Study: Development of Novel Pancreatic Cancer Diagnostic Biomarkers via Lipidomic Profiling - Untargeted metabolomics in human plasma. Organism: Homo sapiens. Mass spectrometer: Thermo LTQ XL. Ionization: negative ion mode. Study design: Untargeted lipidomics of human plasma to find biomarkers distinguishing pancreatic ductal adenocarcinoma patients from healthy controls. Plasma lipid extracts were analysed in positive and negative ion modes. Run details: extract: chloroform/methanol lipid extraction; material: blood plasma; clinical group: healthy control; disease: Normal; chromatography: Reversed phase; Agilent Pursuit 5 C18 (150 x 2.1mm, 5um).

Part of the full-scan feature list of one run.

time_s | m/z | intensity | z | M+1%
701 | 215.2 | 4.0e4 | - | -
703 | 243.2 | 3.9e4 | - | -
710 | 831.7 | 2.7e4 | - | -
711 | 857.7 | 2.6e4 | - | -
719 | 159.1 | 2.9e4 | - | -
724 | 213.0 | 1.9e4 | - | -
730 | 201.1 | 4.7e4 | - | -
730 | 159.1 | 3.0e4 | - | -
730 | 243.2 | 4.9e4 | - | -
730 | 257.2 | 4.7e4 | - | -
731 | 215.2 | 4.0e4 | - | -
732 | 139.0 | 2.0e4 | - | -
739 | 656.6 | 3.2e4 | - | -
739 | 682.6 | 2.7e4 | - | -
739 | 666.6 | 2.4e4 | - | -
739 | 683.6 | 2.0e4 | - | -
752 | 201.1 | 4.8e4 | - | -
752 | 243.2 | 4.3e4 | - | -
752 | 327.3 | 2.2e4 | - | -
774 | 238.9 | 2.4e4 | - | -
780 | 243.2 | 3.7e4 | - | -
785 | 243.2 | 4.2e4 | - | -
809 | 670.6 | 2.7e4 | - | -
819 | 293.2 | 2.2e4 | - | -
820 | 249.0 | 6.4e4 | - | -
820 | 243.2 | 4.5e4 | - | -
820 | 213.0 | 2.5e4 | - | -
820 | 138.0 | 2.3e4 | - | -
820 | 327.3 | 2.2e4 | - | -
837 | 105.0 | 2.1e4 | - | -
837 | 238.9 | 2.8e4 | - | -
837 | 293.2 | 2.1e4 | - | -
844 | 227.0 | 1.8e4 | - | -
865 | 159.1 | 2.6e4 | - | -
865 | 213.0 | 2.4e4 | - | -
865 | 327.3 | 2.4e4 | - | -
865 | 293.2 | 2.3e4 | - | -
868 | 243.2 | 4.3e4 | - | -
892 | 684.6 | 7.6e4 | - | -
896 | 694.6 | 3.5e4 | - | -
